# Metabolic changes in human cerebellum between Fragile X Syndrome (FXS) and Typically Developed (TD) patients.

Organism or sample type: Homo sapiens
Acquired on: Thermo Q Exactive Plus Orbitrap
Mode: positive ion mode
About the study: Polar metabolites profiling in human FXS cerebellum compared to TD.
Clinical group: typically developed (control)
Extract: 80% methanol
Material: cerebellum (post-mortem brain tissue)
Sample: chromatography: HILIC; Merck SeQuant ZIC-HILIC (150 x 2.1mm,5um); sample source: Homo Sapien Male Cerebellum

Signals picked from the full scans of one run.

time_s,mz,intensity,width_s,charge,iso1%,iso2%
811,194.154,2.3e4,12,-,-,-
811,226.180,2.1e4,9,-,-,-
812,130.050,1.9e5,7,-,-,-
812,147.076,1.3e5,6,-,-,-
812,134.081,7.7e4,19,-,-,-
812,90.055,6.9e4,9,-,-,-
812,129.066,5.4e4,13,-,-,-
812,418.379,3.5e4,106,-,-,-
812,300.906,2.5e4,15,-,-,-
812,253.216,2.5e4,32,-,-,-
812,98.060,2.2e4,17,-,-,-
812,107.967,2.1e4,23,-,-,-
812,138.055,2.1e4,13,-,-,-
812,437.345,2.0e4,29,-,-,-
814,73.077,3.1e4,51,-,-,-
814,238.936,3.0e4,105,-,-,-
814,255.195,2.4e4,28,-,-,-
814,203.007,2.2e4,16,-,-,-
814,188.107,2.0e4,7,-,-,-
814,143.011,1.7e4,9,-,-,-
815,212.085,5.5e4,36,-,-,-
815,88.073,5.1e4,19,-,-,-
815,212.128,2.3e4,13,-,-,-
815,286.958,2.1e4,19,-,-,-
817,294.227,3.2e4,46,-,-,-
817,195.138,2.9e4,61,-,-,-
817,154.913,2.8e4,97,-,-,-
817,254.898,2.1e4,19,-,-,-
817,181.060,1.8e4,13,-,-,-
818,308.007,2.9e4,54,-,-,-
818,258.170,2.5e4,33,-,-,-
820,166.123,3.1e4,44,-,-,-
820,128.144,2.0e4,16,-,-,-
821,124.087,4.9e4,36,-,-,-
821,236.868,3.0e4,20,-,-,-
821,159.157,2.9e4,23,-,-,-
821,251.200,2.2e4,15,-,-,-
821,124.044,1.7e4,13,-,-,-
822,198.124,2.0e4,15,-,-,-
822,146.154,1.9e4,16,-,-,-
824,212.033,2.5e4,19,-,-,-
824,118.069,2.4e4,9,-,-,-
824,316.285,2.4e4,13,-,-,-
824,174.149,2.2e4,26,-,-,-
824,136.076,2.2e4,39,-,-,-
824,96.064,2.0e4,9,-,-,-
825,171.142,2.8e4,33,-,-,-
825,227.164,2.6e4,41,-,-,-
825,126.066,2.3e4,23,-,-,-
825,168.946,1.8e4,9,-,-,-
825,123.080,1.7e4,22,-,-,-
827,164.092,3.1e4,70,-,-,-
827,365.105,2.7e4,60,-,-,-
827,195.088,2.6e4,38,-,-,-
827,325.143,2.4e4,12,-,-,-
827,116.976,2.2e4,22,-,-,-
827,198.149,2.1e4,20,-,-,-
828,120.066,3.0e4,33,-,-,-
828,228.123,2.6e4,91,-,-,-
828,171.143,2.2e4,12,-,-,-
828,182.190,2.1e4,13,-,-,-
830,169.122,2.6e4,44,-,-,-
830,203.007,2.2e4,9,-,-,-
831,256.916,4.7e4,142,-,-,-
831,112.018,3.9e4,91,-,-,-
833,169.097,2.9e4,49,-,-,-
833,198.185,2.6e4,19,-,-,-
833,190.050,2.6e4,29,-,-,-
833,307.949,2.1e4,17,-,-,-
833,214.144,2.0e4,7,-,-,-
834,158.922,2.5e4,23,-,-,-
834,117.066,2.5e4,32,-,-,-
834,156.954,2.4e4,9,-,-,-
834,255.232,2.2e4,10,-,-,-
834,197.165,2.0e4,22,-,-,-
836,180.903,2.9e4,44,-,-,-
836,116.976,2.3e4,13,-,-,-
838,212.091,9.8e4,15,-,-,-
838,285.200,3.1e4,65,-,-,-
838,197.154,2.7e4,25,-,-,-
838,760.219,2.4e4,20,-,-,-
838,370.201,2.2e4,23,-,-,-
838,239.128,2.1e4,30,-,-,-
838,241.216,2.0e4,36,-,-,-
840,212.106,5.1e4,17,-,-,-
840,536.165,2.6e4,65,-,-,-
840,753.517,2.5e4,65,-,-,-
840,184.181,2.3e4,12,-,-,-
840,286.958,2.2e4,17,-,-,-
840,120.089,2.2e4,48,-,-,-
840,229.236,2.0e4,20,-,-,-
841,158.991,2.9e4,13,-,-,-
841,147.065,2.8e4,62,-,-,-
841,171.157,2.5e4,39,-,-,-
841,232.154,2.3e4,19,-,-,-
841,271.227,2.2e4,30,-,-,-
841,316.285,2.1e4,6,-,-,-
841,176.143,1.8e4,6,-,-,-
843,137.025,2.7e4,33,-,-,-
843,182.118,2.0e4,25,-,-,-
844,140.996,2.9e4,87,-,-,-
844,143.118,2.5e4,23,-,-,-
844,256.263,2.3e4,19,-,-,-
844,399.250,1.8e4,13,-,-,-
846,122.006,3.4e4,99,-,-,-
846,144.065,2.4e4,33,-,-,-
846,213.185,2.0e4,9,-,-,-
847,285.181,2.6e4,45,-,-,-
847,224.881,2.2e4,46,-,-,-
849,278.898,3.2e4,202,-,-,-
849,137.071,2.4e4,36,-,-,-
849,284.961,2.3e4,52,-,-,-
850,124.087,3.9e4,10,-,-,-
850,158.991,3.0e4,33,-,-,-
850,169.122,2.1e4,32,-,-,-
850,147.085,2.1e4,22,-,-,-
850,796.540,1.8e4,9,-,-,-
852,131.082,2.1e4,16,-,-,-
853,272.222,2.6e4,35,-,-,-
853,138.055,2.5e4,23,-,-,-
853,183.186,2.2e4,25,-,-,-
854,353.207,3.5e4,87,-,-,-
854,333.169,3.3e4,125,-,-,-
854,198.149,2.2e4,15,-,-,-
854,437.345,2.2e4,13,-,-,-
854,159.157,2.1e4,6,-,-,-
854,212.957,1.9e4,15,-,-,-
856,83.050,2.9e4,57,-,-,-
856,136.112,2.5e4,64,-,-,-
856,227.200,2.4e4,44,-,-,-
856,223.169,2.1e4,39,-,-,-
857,300.906,2.6e4,61,-,-,-
857,235.080,2.6e4,22,-,-,-
857,290.269,2.1e4,23,-,-,-
859,211.133,2.0e4,10,-,-,-
860,212.087,6.2e4,73,-,-,-
860,96.064,2.9e4,12,-,-,-
862,212.081,2.6e4,16,-,-,-
862,147.076,2.6e4,12,-,-,-
862,192.138,2.5e4,44,-,-,-
862,255.195,2.5e4,41,-,-,-
862,147.085,2.1e4,22,-,-,-
863,239.128,2.5e4,10,-,-,-
863,133.097,2.5e4,28,-,-,-
863,160.108,2.4e4,46,-,-,-
863,294.227,2.4e4,26,-,-,-
863,336.311,2.2e4,10,-,-,-
863,102.055,2.2e4,42,-,-,-
863,212.033,2.0e4,12,-,-,-
865,325.143,2.4e4,39,-,-,-
865,143.011,1.9e4,19,-,-,-
865,84.064,1.7e4,13,-,-,-
866,176.092,3.3e4,99,-,-,-
866,221.928,2.8e4,45,-,-,-
866,204.123,2.2e4,10,-,-,-
866,156.955,2.2e4,22,-,-,-
866,223.097,2.1e4,15,-,-,-
866,832.238,1.9e4,10,-,-,-
866,286.958,1.6e4,19,-,-,-
867,159.149,2.9e4,23,-,-,-
867,258.170,2.9e4,23,-,-,-
867,208.133,2.7e4,64,-,-,-
869,124.043,3.4e4,15,-,-,-
869,198.185,2.6e4,9,-,-,-
869,187.097,2.5e4,65,-,-,-
869,760.219,2.0e4,12,-,-,-
870,182.190,2.3e4,32,-,-,-
870,128.144,1.8e4,13,-,-,-
872,190.050,2.5e4,12,-,-,-
872,120.089,1.8e4,15,-,-,-
873,168.102,2.8e4,132,-,-,-
873,247.897,2.3e4,13,-,-,-
873,370.201,2.1e4,15,-,-,-
873,151.075,2.0e4,13,-,-,-
873,192.920,1.9e4,39,-,-,-
873,211.133,1.9e4,16,-,-,-
875,123.081,2.4e4,62,-,-,-
875,420.331,2.2e4,80,-,-,-
875,226.180,2.2e4,51,-,-,-
875,174.149,2.2e4,26,-,-,-
875,127.075,1.7e4,9,-,-,-
876,74.095,4.3e4,7,-,-,-
876,124.041,4.2e4,41,-,-,-
876,307.949,2.5e4,28,-,-,-
876,254.898,2.4e4,80,-,-,-
876,256.263,2.3e4,16,-,-,-
876,271.227,2.1e4,26,-,-,-
876,171.143,2.1e4,10,-,-,-
878,88.073,4.5e4,78,-,-,-
878,115.095,3.8e4,93,-,-,-
878,166.123,2.4e4,20,-,-,-
878,241.216,2.3e4,70,-,-,-
878,138.055,1.8e4,22,-,-,-
879,139.941,2.2e4,6,-,-,-
879,230.139,2.0e4,33,-,-,-
879,84.045,1.8e4,15,-,-,-
881,196.876,3.1e4,62,-,-,-
881,176.092,2.9e4,9,-,-,-
881,144.066,2.8e4,25,-,-,-
881,149.096,2.6e4,125,-,-,-
881,120.066,2.6e4,57,-,-,-
881,131.082,2.4e4,52,-,-,-
881,308.280,2.3e4,6,-,-,-
881,213.185,2.0e4,13,-,-,-
881,302.196,1.8e4,15,-,-,-
882,227.164,3.0e4,52,-,-,-
882,97.065,2.4e4,51,-,-,-
883,197.154,3.0e4,23,-,-,-
883,157.097,2.8e4,38,-,-,-
885,216.159,3.0e4,55,-,-,-
885,255.195,2.6e4,44,-,-,-
885,197.117,2.1e4,13,-,-,-
885,155.047,1.9e4,13,-,-,-
886,173.165,2.9e4,32,-,-,-
886,171.100,2.6e4,80,-,-,-
886,120.089,2.4e4,28,-,-,-
886,187.108,2.0e4,13,-,-,-
886,134.986,1.6e4,16,-,-,-
888,134.081,7.1e4,160,-,-,-
888,342.300,2.3e4,13,-,-,-
888,182.118,2.3e4,16,-,-,-
888,247.897,2.2e4,22,-,-,-
888,105.074,1.9e4,17,-,-,-
888,126.055,1.8e4,10,-,-,-
889,239.106,2.4e4,41,-,-,-
889,300.217,2.2e4,23,-,-,-
889,126.066,2.2e4,22,-,-,-
891,212.105,4.3e4,10,-,-,-
891,444.332,3.6e4,58,-,-,-
891,294.227,2.7e4,25,-,-,-
891,300.253,2.7e4,30,-,-,-
891,166.046,2.2e4,44,-,-,-
891,170.154,1.9e4,33,-,-,-
891,290.269,1.8e4,9,-,-,-
892,174.112,3.2e4,78,-,-,-
892,212.033,2.3e4,9,-,-,-
892,253.216,2.2e4,26,-,-,-
892,150.991,1.9e4,9,-,-,-
894,190.050,2.3e4,16,-,-,-
895,112.018,3.4e4,96,-,-,-
895,211.096,2.0e4,10,-,-,-
895,796.540,1.6e4,12,-,-,-
897,212.105,4.9e4,12,-,-,-
897,125.082,2.8e4,94,-,-,-
897,128.144,1.9e4,16,-,-,-
897,172.156,1.6e4,19,-,-,-
898,144.065,2.2e4,28,-,-,-
898,272.222,2.0e4,12,-,-,-
899,308.007,2.9e4,48,-,-,-
899,198.185,2.7e4,57,-,-,-
899,160.108,2.4e4,32,-,-,-
899,116.976,2.4e4,52,-,-,-
899,240.143,1.8e4,10,-,-,-
899,219.186,1.7e4,12,-,-,-
901,201.976,3.9e4,203,-,-,-
901,124.041,3.5e4,10,-,-,-
902,212.085,6.1e4,150,-,-,-
902,183.186,3.1e4,112,-,-,-
902,285.181,3.0e4,19,-,-,-
902,219.027,1.8e4,13,-,-,-
904,437.345,2.7e4,44,-,-,-
904,137.025,2.7e4,74,-,-,-
904,300.906,2.7e4,17,-,-,-
904,169.097,2.4e4,42,-,-,-
904,365.105,2.3e4,17,-,-,-
904,223.096,2.3e4,13,-,-,-
904,307.948,2.2e4,22,-,-,-
904,179.107,1.8e4,7,-,-,-
905,107.967,2.3e4,17,-,-,-
905,126.103,2.0e4,10,-,-,-
905,201.123,1.9e4,15,-,-,-
905,133.086,1.6e4,16,-,-,-
905,137.071,1.6e4,9,-,-,-
907,212.106,5.4e4,7,-,-,-
907,258.206,3.0e4,200,-,-,-
907,213.185,2.4e4,20,-,-,-
907,159.157,2.3e4,19,-,-,-
907,256.175,2.2e4,76,-,-,-
907,127.075,2.2e4,32,-,-,-
907,253.216,1.9e4,9,-,-,-
907,146.154,1.5e4,10,-,-,-
908,212.087,6.5e4,7,-,-,-
908,182.190,3.1e4,29,-,-,-
908,158.992,2.8e4,20,-,-,-
908,124.041,2.7e4,6,-,-,-
908,159.149,2.5e4,12,-,-,-
908,126.055,2.1e4,13,-,-,-
908,251.070,1.9e4,19,-,-,-
908,188.107,1.7e4,17,-,-,-
910,182.118,2.4e4,16,-,-,-
910,169.122,2.3e4,33,-,-,-
910,98.060,2.3e4,22,-,-,-
910,269.247,1.7e4,23,-,-,-
911,258.170,2.7e4,41,-,-,-
912,124.041,4.0e4,25,-,-,-
912,171.142,3.0e4,73,-,-,-
912,225.185,2.6e4,32,-,-,-
912,184.170,2.6e4,74,-,-,-
912,272.222,2.5e4,20,-,-,-
912,489.361,2.4e4,65,-,-,-
914,223.119,1.8e4,15,-,-,-
915,74.104,2.5e4,20,-,-,-
915,90.055,2.0e4,13,-,-,-
915,230.139,2.0e4,17,-,-,-
917,174.112,3.3e4,35,-,-,-
917,228.989,1.9e4,9,-,-,-
917,196.133,1.9e4,25,-,-,-
917,211.097,1.9e4,12,-,-,-
918,107.049,2.3e4,39,-,-,-
918,300.253,2.1e4,23,-,-,-
918,300.217,1.7e4,19,-,-,-
920,197.154,2.8e4,16,-,-,-
920,251.201,2.6e4,32,-,-,-
920,133.097,2.1e4,39,-,-,-
920,185.128,1.8e4,13,-,-,-
921,244.227,2.8e4,38,-,-,-
921,147.085,2.3e4,44,-,-,-
921,83.050,1.8e4,13,-,-,-
924,190.050,2.8e4,26,-,-,-
924,174.149,2.5e4,46,-,-,-
924,420.332,2.4e4,17,-,-,-
924,168.946,2.3e4,10,-,-,-
924,165.091,2.2e4,13,-,-,-
924,144.064,2.1e4,30,-,-,-
924,143.011,1.6e4,10,-,-,-
926,759.221,3.4e4,184,-,-,-
926,156.988,2.8e4,15,-,-,-
926,316.285,2.2e4,39,-,-,-
926,137.071,2.2e4,22,-,-,-
926,239.128,2.0e4,33,-,-,-
926,253.216,1.8e4,10,-,-,-
927,147.055,3.5e4,187,-,-,-
927,336.310,2.5e4,16,-,-,-
927,294.227,2.4e4,25,-,-,-
927,158.922,1.9e4,15,-,-,-
927,240.143,1.7e4,12,-,-,-
928,115.095,3.3e4,49,-,-,-
928,123.081,2.4e4,33,-,-,-
928,114.105,1.6e4,19,-,-,-
930,102.055,2.5e4,17,-,-,-
930,74.101,1.8e4,13,-,-,-
931,307.949,2.2e4,20,-,-,-
933,249.929,3.0e4,118,-,-,-
933,239.106,2.7e4,10,-,-,-
933,138.055,2.2e4,20,-,-,-
933,187.097,2.1e4,17,-,-,-
933,213.185,2.1e4,12,-,-,-
933,137.096,2.1e4,23,-,-,-
933,685.202,2.0e4,28,-,-,-
933,290.269,2.0e4,12,-,-,-
933,159.149,2.0e4,17,-,-,-
933,211.096,1.9e4,13,-,-,-
934,196.126,2.6e4,15,-,-,-
934,230.139,2.6e4,39,-,-,-
934,212.033,2.3e4,23,-,-,-
934,147.065,2.3e4,54,-,-,-
934,184.920,2.0e4,13,-,-,-
934,197.165,1.9e4,17,-,-,-
934,167.118,1.8e4,13,-,-,-
934,126.103,1.8e4,20,-,-,-
934,146.926,1.7e4,10,-,-,-
936,184.133,2.9e4,73,-,-,-
936,237.955,2.7e4,32,-,-,-
936,196.133,2.5e4,7,-,-,-
937,107.967,1.9e4,23,-,-,-
939,81.070,3.5e4,170,-,-,-
939,237.944,2.8e4,49,-,-,-
939,151.087,2.6e4,74,-,-,-
939,214.981,2.5e4,35,-,-,-
939,173.129,1.8e4,17,-,-,-
940,74.095,3.8e4,10,-,-,-
940,147.113,2.7e4,36,-,-,-
940,221.928,2.2e4,42,-,-,-
940,197.154,2.1e4,12,-,-,-
940,157.086,1.7e4,22,-,-,-
942,228.123,2.8e4,103,-,-,-
942,244.227,2.4e4,7,-,-,-
942,272.222,2.4e4,39,-,-,-
942,201.160,1.9e4,15,-,-,-
943,180.138,4.3e4,138,-,-,-
943,254.898,2.8e4,32,-,-,-
943,325.143,2.8e4,7,-,-,-
943,141.051,2.4e4,26,-,-,-
943,239.128,2.3e4,25,-,-,-
943,390.348,2.2e4,26,-,-,-
943,220.170,2.0e4,15,-,-,-
943,142.098,1.9e4,20,-,-,-
943,201.112,1.7e4,15,-,-,-
944,212.091,1.1e5,13,-,-,-
944,125.096,2.1e4,25,-,-,-
944,192.920,2.1e4,13,-,-,-
944,182.118,2.0e4,23,-,-,-
946,156.955,2.5e4,35,-,-,-
946,240.855,1.7e4,17,-,-,-
947,227.200,2.4e4,29,-,-,-
947,171.143,2.2e4,22,-,-,-
947,166.046,2.2e4,16,-,-,-
947,192.102,1.6e4,10,-,-,-
949,84.045,2.2e4,42,-,-,-
949,102.055,2.2e4,6,-,-,-
